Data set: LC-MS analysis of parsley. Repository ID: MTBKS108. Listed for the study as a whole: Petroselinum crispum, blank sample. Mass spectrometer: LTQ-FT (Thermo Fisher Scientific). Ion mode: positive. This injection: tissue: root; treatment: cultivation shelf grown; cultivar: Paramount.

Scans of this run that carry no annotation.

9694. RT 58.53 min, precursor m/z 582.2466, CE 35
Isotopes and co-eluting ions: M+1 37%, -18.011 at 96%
Major, > 40 %: 435.249 / 564.440
Moderate, 10–40 %: 417.221 / 453.298 / 507.329 / 563.668
Minor, ≤ 10 %: 273.281 / 275.204 / 299.138 / 404.310 / 405.342 / 428.220 / 452.657 / 506.290

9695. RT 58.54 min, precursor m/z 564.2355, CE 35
Major, > 40 %: 435.323 / 489.294
Moderate, 10–40 %: 257.233 / 384.171 / 386.385 / 390.394 / 417.258 / 546.220
Minor, ≤ 10 %: 241.100 / 255.065 / 267.118 / 309.230 / 326.227 / 332.323 / 389.292 / 391.336 / 461.438 / 471.474 / 547.407

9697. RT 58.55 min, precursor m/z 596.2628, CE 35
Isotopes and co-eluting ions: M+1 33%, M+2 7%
Major, > 40 %: 467.280
Moderate, 10–40 %: 521.355
Minor, ≤ 10 %: 321.143 / 578.403

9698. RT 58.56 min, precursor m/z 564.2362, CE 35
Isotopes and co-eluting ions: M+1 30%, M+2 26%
Major, > 40 %: 435.222 / 489.259
Moderate, 10–40 %: 257.128 / 386.280 / 391.299 / 417.382 / 546.335
Minor, ≤ 10 %: 241.034 / 255.091 / 267.068 / 384.239 / 390.365 / 418.276 / 461.351 / 471.257 / 547.405

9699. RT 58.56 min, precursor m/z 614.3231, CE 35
Major, > 40 %: 467.245 / 582.417 / 596.423
Moderate, 10–40 %: 435.189 / 452.355 / 453.364 / 485.276 / 539.205 / 540.418 / 548.425 / 553.407 / 564.255 / 569.273 / 577.510 / 581.294 / 595.411
Minor, ≤ 10 %: 274.764 / 409.273 / 439.740 / 454.397 / 597.359 / 606.102

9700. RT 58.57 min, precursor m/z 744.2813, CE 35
Major, > 40 %: 596.372 / 597.454 / 725.376
Moderate, 10–40 %: 398.252 / 595.477 / 614.274 / 615.245 / 726.334
Minor, ≤ 10 %: 291.170 / 380.310 / 381.043 / 397.352 / 399.264 / 463.937 / 567.366 / 568.327 / 578.368 / 579.430 / 580.534 / 594.241 / 613.386

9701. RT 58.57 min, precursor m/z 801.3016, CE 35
Major, > 40 %: 653.413 / 782.345 / 783.471
Moderate, 10–40 %: 652.478 / 654.347 / 671.405
Minor, ≤ 10 %: 577.461 / 578.308 / 651.405 / 672.461 / 707.352 / 725.335

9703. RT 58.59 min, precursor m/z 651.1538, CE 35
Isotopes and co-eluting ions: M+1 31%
Major, > 40 %: 271.074 / 519.261
Minor, ≤ 10 %: 433.201 / 565.159 / 576.334 / 633.390

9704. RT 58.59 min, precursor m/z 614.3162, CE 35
Major, > 40 %: 485.157 / 582.379 / 595.598 / 596.373
Moderate, 10–40 %: 428.738 / 434.448 / 435.328 / 453.460 / 467.350 / 559.206 / 564.134 / 578.325 / 581.194
Minor, ≤ 10 %: 270.934 / 381.274 / 394.102 / 418.319 / 549.890 / 570.348 / 577.644 / 583.359 / 597.403

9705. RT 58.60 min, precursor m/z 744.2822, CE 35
Major, > 40 %: 596.357 / 597.355 / 725.330 / 726.342
Moderate, 10–40 %: 381.160 / 398.301 / 579.418 / 595.563 / 614.370 / 615.354
Minor, ≤ 10 %: 380.098 / 382.143 / 396.238 / 397.260 / 399.295 / 527.104 / 528.449 / 567.879 / 568.540 / 569.363 / 578.343 / 594.618

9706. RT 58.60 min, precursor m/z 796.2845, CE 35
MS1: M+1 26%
Major, > 40 %: 649.500 / 667.371
Moderate, 10–40 %: 592.254 / 721.180 / 752.474 / 778.428
Minor, ≤ 10 %: 400.086 / 402.062 / 475.145 / 564.412 / 574.424

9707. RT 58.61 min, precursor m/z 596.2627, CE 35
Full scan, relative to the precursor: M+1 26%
Major, > 40 %: 467.283
Moderate, 10–40 %: 468.294 / 521.333
Minor, ≤ 10 %: 522.375 / 578.346 / 579.334

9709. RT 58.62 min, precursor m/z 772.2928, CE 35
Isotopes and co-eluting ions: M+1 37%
Major, > 40 %: 625.274 / 643.294 / 754.261
Moderate, 10–40 %: 697.311 / 722.279 / 736.294 / 740.290
Minor, ≤ 10 %: 593.345 / 607.347

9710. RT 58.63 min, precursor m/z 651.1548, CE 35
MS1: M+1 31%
Major, > 40 %: 271.088 / 519.214
Minor, ≤ 10 %: 565.086 / 576.296

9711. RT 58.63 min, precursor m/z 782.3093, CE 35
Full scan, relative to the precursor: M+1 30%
Major, > 40 %: 653.305
Moderate, 10–40 %: 578.329 / 635.361 / 707.404
Minor, ≤ 10 %: 550.309 / 636.406 / 764.529

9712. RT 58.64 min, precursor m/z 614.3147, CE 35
Major, > 40 %: 582.321 / 595.401 / 596.297
Moderate, 10–40 %: 449.391 / 467.076 / 467.681 / 485.226 / 539.273 / 540.550 / 548.797 / 564.301 / 565.235 / 604.844
Minor, ≤ 10 %: 308.197 / 348.421 / 402.244 / 435.308 / 553.496 / 569.332 / 579.147 / 591.969 / 600.577

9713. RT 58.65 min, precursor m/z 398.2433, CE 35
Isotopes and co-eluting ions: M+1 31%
Major, > 40 %: 354.355
Moderate, 10–40 %: 156.067
Minor, ≤ 10 %: 260.057 / 325.399 / 337.389 / 380.264 / 381.402

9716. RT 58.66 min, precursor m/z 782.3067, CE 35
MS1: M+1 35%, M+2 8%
Major, > 40 %: 653.398
Moderate, 10–40 %: 578.294 / 635.310 / 707.495
Minor, ≤ 10 %: 636.431 / 764.591

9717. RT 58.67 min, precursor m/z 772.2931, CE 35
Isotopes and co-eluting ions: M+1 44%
Major, > 40 %: 625.300 / 643.340 / 754.344
Moderate, 10–40 %: 697.344 / 740.492 / 753.651
Minor, ≤ 10 %: 540.322 / 593.263 / 598.373 / 607.317 / 722.436 / 736.383

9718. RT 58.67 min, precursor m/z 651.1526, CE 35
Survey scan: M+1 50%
Major, > 40 %: 271.058 / 519.132
Minor, ≤ 10 %: 433.150 / 565.228 / 576.294 / 633.398

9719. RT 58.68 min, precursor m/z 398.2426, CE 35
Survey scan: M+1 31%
Major, > 40 %: 354.387
Moderate, 10–40 %: 156.022 / 353.296
Minor, ≤ 10 %: 325.259 / 337.341 / 381.355

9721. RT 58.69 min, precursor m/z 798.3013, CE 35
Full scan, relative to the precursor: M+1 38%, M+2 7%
Major, > 40 %: 651.352 / 780.369
Moderate, 10–40 %: 576.329 / 669.459
Minor, ≤ 10 %: 705.377

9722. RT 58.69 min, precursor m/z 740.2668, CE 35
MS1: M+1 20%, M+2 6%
Major, > 40 %: 722.304
Moderate, 10–40 %: 593.300
Minor, ≤ 10 %: 611.261

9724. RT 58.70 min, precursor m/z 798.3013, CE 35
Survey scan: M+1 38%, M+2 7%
Major, > 40 %: 652.393 / 781.398
Moderate, 10–40 %: 651.337 / 653.386 / 670.417 / 782.373
Minor, ≤ 10 %: 577.365 / 706.399

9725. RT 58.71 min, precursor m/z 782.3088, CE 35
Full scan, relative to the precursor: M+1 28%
Major, > 40 %: 653.376
Moderate, 10–40 %: 578.344 / 635.365 / 707.350
Minor, ≤ 10 %: 550.453 / 636.343 / 652.495 / 764.444

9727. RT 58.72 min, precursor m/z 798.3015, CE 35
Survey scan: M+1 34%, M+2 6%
Major, > 40 %: 651.455 / 780.352
Moderate, 10–40 %: 576.293 / 669.471
Minor, ≤ 10 %: 705.435

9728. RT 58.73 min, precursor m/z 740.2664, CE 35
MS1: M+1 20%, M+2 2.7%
Major, > 40 %: 722.288
Moderate, 10–40 %: 593.275
Minor, ≤ 10 %: 611.263

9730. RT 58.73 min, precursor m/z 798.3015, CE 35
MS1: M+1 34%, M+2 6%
Major, > 40 %: 652.422 / 781.411
Moderate, 10–40 %: 651.560 / 653.449 / 670.359 / 782.398
Minor, ≤ 10 %: 377.228 / 577.357 / 671.478 / 706.342 / 724.248

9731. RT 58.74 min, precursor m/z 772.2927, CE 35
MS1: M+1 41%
Major, > 40 %: 643.362 / 754.335
Moderate, 10–40 %: 625.337 / 697.479 / 740.351
Minor, ≤ 10 %: 593.323 / 607.318 / 642.761 / 722.485

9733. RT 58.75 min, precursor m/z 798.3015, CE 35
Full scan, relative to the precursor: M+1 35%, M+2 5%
Major, > 40 %: 651.371 / 780.390
Moderate, 10–40 %: 576.373 / 669.472
Minor, ≤ 10 %: 377.250 / 705.370 / 723.336

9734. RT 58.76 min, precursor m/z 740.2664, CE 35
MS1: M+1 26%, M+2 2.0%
Major, > 40 %: 722.314
Moderate, 10–40 %: 593.320
Minor, ≤ 10 %: 611.363

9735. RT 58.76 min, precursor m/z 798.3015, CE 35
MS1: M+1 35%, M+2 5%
Major, > 40 %: 652.398 / 781.403 / 782.407
Moderate, 10–40 %: 651.346 / 653.348 / 670.365
Minor, ≤ 10 %: 577.387 / 671.360 / 706.305

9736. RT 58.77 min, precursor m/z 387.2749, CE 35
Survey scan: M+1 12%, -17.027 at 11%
Major, > 40 %: 353.335 / 370.409
Moderate, 10–40 %: 327.347 / 369.167
Minor, ≤ 10 %: 204.927 / 216.097 / 218.126 / 287.284 / 310.310 / 325.318 / 328.308 / 345.325

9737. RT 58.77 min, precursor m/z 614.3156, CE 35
Major, > 40 %: 582.308 / 595.331 / 596.343
Moderate, 10–40 %: 435.293 / 453.193 / 467.253 / 485.374 / 519.444 / 539.316 / 551.423 / 581.221
Minor, ≤ 10 %: 323.000 / 325.234 / 339.235 / 418.729 / 454.157 / 484.390 / 517.602 / 522.858 / 549.989 / 553.636 / 564.574

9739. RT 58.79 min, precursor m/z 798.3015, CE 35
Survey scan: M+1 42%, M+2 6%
Major, > 40 %: 651.399 / 780.365
Moderate, 10–40 %: 576.356 / 669.330 / 781.480
Minor, ≤ 10 %: 377.190 / 506.257 / 652.356 / 670.369 / 705.319 / 723.255

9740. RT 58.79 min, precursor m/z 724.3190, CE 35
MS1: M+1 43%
Major, > 40 %: 417.259 / 594.344 / 595.305
Moderate, 10–40 %: 577.361 / 578.141 / 648.307 / 649.424 / 705.509 / 706.340
Minor, ≤ 10 %: 274.078 / 340.114 / 389.382 / 403.244 / 448.326 / 451.298 / 492.281 / 562.758 / 593.339 / 680.368 / 692.648 / 695.574

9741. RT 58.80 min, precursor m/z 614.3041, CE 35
Major, > 40 %: 467.375 / 485.287 / 582.453 / 595.368 / 596.357
Moderate, 10–40 %: 339.363 / 449.322 / 519.443 / 539.167 / 540.135 / 564.363 / 581.421 / 605.552
Minor, ≤ 10 %: 367.375 / 435.317 / 442.331 / 453.106 / 466.258 / 541.577 / 549.009 / 578.317 / 604.291

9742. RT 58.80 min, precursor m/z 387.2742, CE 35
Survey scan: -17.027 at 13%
Major, > 40 %: 353.312 / 370.296
Moderate, 10–40 %: 327.340 / 352.429 / 369.320
Minor, ≤ 10 %: 216.074 / 218.149 / 255.028 / 287.332 / 328.392 / 345.302 / 351.220 / 357.257 / 368.664

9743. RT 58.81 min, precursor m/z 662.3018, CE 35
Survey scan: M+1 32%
Major, > 40 %: 618.393
Minor, ≤ 10 %: 203.022 / 406.993 / 424.705 / 644.343

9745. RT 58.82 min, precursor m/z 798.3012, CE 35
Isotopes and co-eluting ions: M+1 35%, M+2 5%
Major, > 40 %: 651.374 / 780.380
Moderate, 10–40 %: 576.308 / 652.380 / 669.322 / 781.396
Minor, ≤ 10 %: 377.197 / 506.355 / 670.395 / 705.349 / 723.292

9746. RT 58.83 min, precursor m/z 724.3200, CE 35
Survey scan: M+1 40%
Major, > 40 %: 417.257 / 594.293 / 595.440
Moderate, 10–40 %: 577.342 / 593.256 / 648.369 / 649.510 / 705.407 / 706.404
Minor, ≤ 10 %: 308.236 / 399.125 / 399.887 / 451.179 / 491.241 / 578.329 / 631.874 / 670.645 / 688.302 / 701.889 / 707.598

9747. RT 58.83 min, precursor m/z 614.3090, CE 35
Major, > 40 %: 485.419 / 582.389 / 595.525 / 596.409
Moderate, 10–40 %: 435.310 / 453.315 / 467.489 / 519.474 / 539.250 / 564.363 / 570.445 / 581.379
Minor, ≤ 10 %: 257.311 / 427.893 / 446.385 / 502.751 / 518.266 / 520.521 / 553.500 / 565.303 / 578.212 / 597.423

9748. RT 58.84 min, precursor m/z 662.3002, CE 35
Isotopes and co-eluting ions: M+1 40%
Major, > 40 %: 618.503
Moderate, 10–40 %: 203.133
Minor, ≤ 10 %: 407.025 / 644.405

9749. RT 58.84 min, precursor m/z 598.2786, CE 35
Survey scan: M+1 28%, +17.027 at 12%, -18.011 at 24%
Major, > 40 %: 469.268
Moderate, 10–40 %: 451.283 / 523.364 / 548.365 / 566.242 / 580.251
Minor, ≤ 10 %: 291.240 / 323.180 / 366.295 / 419.249 / 437.279 / 535.383

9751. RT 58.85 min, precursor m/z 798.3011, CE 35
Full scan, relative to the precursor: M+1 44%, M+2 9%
Major, > 40 %: 651.373 / 652.371 / 780.409 / 781.425
Moderate, 10–40 %: 576.316 / 669.321 / 670.478
Minor, ≤ 10 %: 377.141 / 506.181 / 577.388 / 594.275 / 705.308 / 706.486 / 723.303

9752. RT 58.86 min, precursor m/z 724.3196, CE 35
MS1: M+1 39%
Major, > 40 %: 417.237
Moderate, 10–40 %: 577.314 / 594.221 / 595.349 / 648.420 / 649.371 / 705.533 / 706.514
Minor, ≤ 10 %: 308.201 / 386.304 / 389.461 / 400.494 / 451.242 / 491.524 / 526.419 / 578.477 / 593.544 / 606.618 / 688.675

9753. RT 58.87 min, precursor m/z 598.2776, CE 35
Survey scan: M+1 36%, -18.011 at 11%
Major, > 40 %: 469.262
Moderate, 10–40 %: 366.198 / 451.250 / 523.426 / 548.395 / 566.400 / 580.463
Minor, ≤ 10 %: 323.179 / 437.359 / 579.536

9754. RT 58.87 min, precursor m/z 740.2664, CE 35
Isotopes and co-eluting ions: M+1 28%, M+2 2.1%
Major, > 40 %: 594.344 / 723.306 / 724.315
Moderate, 10–40 %: 595.306 / 612.326
Minor, ≤ 10 %: 396.186 / 576.275 / 577.270 / 593.558 / 611.420 / 613.435

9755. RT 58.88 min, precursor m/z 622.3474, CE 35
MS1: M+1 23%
Major, > 40 %: 248.139
Moderate, 10–40 %: 372.405
Minor, ≤ 10 %: 177.057 / 518.579 / 519.499 / 577.499 / 604.373

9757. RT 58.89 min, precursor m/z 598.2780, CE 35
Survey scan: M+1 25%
Major, > 40 %: 469.271
Moderate, 10–40 %: 366.147 / 451.230 / 523.327 / 548.333 / 566.361 / 580.419
Minor, ≤ 10 %: 291.191 / 323.193 / 437.197 / 579.685

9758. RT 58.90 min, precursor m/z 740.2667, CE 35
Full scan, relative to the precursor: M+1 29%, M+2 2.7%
Major, > 40 %: 594.347 / 723.302 / 724.375
Moderate, 10–40 %: 595.344 / 612.253 / 613.348 / 666.213
Minor, ≤ 10 %: 396.141 / 576.488 / 577.341 / 611.241 / 667.398

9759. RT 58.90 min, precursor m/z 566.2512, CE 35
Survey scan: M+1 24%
Major, > 40 %: 419.228 / 548.230
Moderate, 10–40 %: 271.136 / 272.172 / 388.355 / 434.177 / 436.304 / 437.301 / 491.360
Minor, ≤ 10 %: 259.241 / 291.111 / 334.277 / 401.426 / 433.305 / 435.506 / 473.350 / 490.176 / 504.381 / 549.204 / 556.716

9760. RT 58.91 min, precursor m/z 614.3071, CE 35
Major, > 40 %: 582.308 / 595.490 / 596.386
Moderate, 10–40 %: 467.383 / 485.424 / 564.407 / 581.584
Minor, ≤ 10 %: 382.161 / 434.507 / 435.429 / 449.327 / 453.336 / 484.756 / 518.581 / 519.588 / 539.159 / 550.055 / 550.970 / 552.501 / 563.611 / 578.535

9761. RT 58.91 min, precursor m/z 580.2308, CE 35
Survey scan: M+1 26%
Major, > 40 %: 273.240 / 299.160 / 433.374 / 451.225 / 505.260
Moderate, 10–40 %: 561.373 / 562.411
Minor, ≤ 10 %: 203.139 / 339.234 / 348.354 / 402.263 / 548.477

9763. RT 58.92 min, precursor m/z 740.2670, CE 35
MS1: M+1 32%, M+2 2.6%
Major, > 40 %: 611.321 / 722.330 / 723.391
Moderate, 10–40 %: 593.332 / 594.345 / 612.367 / 665.348
Minor, ≤ 10 %: 433.203 / 566.358 / 575.346 / 576.341 / 666.489

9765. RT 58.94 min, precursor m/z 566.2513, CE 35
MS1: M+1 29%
Major, > 40 %: 419.305 / 437.306 / 548.264
Moderate, 10–40 %: 271.092 / 272.056 / 388.438 / 433.304 / 434.258 / 436.303 / 491.273
Minor, ≤ 10 %: 259.258 / 401.309 / 404.341 / 435.432 / 473.478 / 490.139 / 504.393 / 530.394

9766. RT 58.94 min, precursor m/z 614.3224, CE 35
Major, > 40 %: 582.359 / 596.315
Moderate, 10–40 %: 467.339 / 485.422 / 564.378 / 595.350
Minor, ≤ 10 %: 338.954 / 382.002 / 435.440 / 449.359 / 453.272 / 539.375 / 548.766 / 581.422

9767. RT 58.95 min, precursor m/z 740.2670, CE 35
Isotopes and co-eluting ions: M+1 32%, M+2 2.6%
Major, > 40 %: 594.339 / 612.285 / 723.369 / 724.325
Moderate, 10–40 %: 595.302 / 613.306 / 666.328
Minor, ≤ 10 %: 275.294 / 379.115 / 396.403 / 525.436 / 565.427 / 566.442 / 567.386 / 576.311 / 577.397 / 593.494 / 611.221 / 667.401 / 705.244

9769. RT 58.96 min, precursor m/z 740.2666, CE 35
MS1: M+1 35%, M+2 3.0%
Major, > 40 %: 594.338 / 611.313 / 722.320 / 723.343
Moderate, 10–40 %: 593.299 / 612.338 / 665.321
Minor, ≤ 10 %: 433.412 / 566.332 / 570.189 / 575.354 / 576.350 / 647.204 / 666.335

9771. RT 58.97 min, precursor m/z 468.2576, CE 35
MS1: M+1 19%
Major, > 40 %: 450.298
Moderate, 10–40 %: 290.321 / 318.192
Minor, ≤ 10 %: 300.293 / 367.255

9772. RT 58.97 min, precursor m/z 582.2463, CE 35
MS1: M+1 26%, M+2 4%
Major, > 40 %: 435.281
Moderate, 10–40 %: 436.322 / 453.188 / 507.363 / 564.327
Minor, ≤ 10 %: 274.112 / 275.267 / 454.285 / 565.399

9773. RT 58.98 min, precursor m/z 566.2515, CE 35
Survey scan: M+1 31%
Major, > 40 %: 419.232 / 548.430
Moderate, 10–40 %: 271.102 / 272.200 / 401.246 / 436.225 / 437.301 / 473.311 / 491.462 / 547.577
Minor, ≤ 10 %: 259.212 / 274.166 / 316.378 / 388.377 / 402.271 / 433.224 / 434.204 / 435.181 / 490.682

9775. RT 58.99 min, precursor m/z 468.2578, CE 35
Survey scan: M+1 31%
Major, > 40 %: 450.311
Moderate, 10–40 %: 290.217 / 318.293
Minor, ≤ 10 %: 300.303 / 367.195
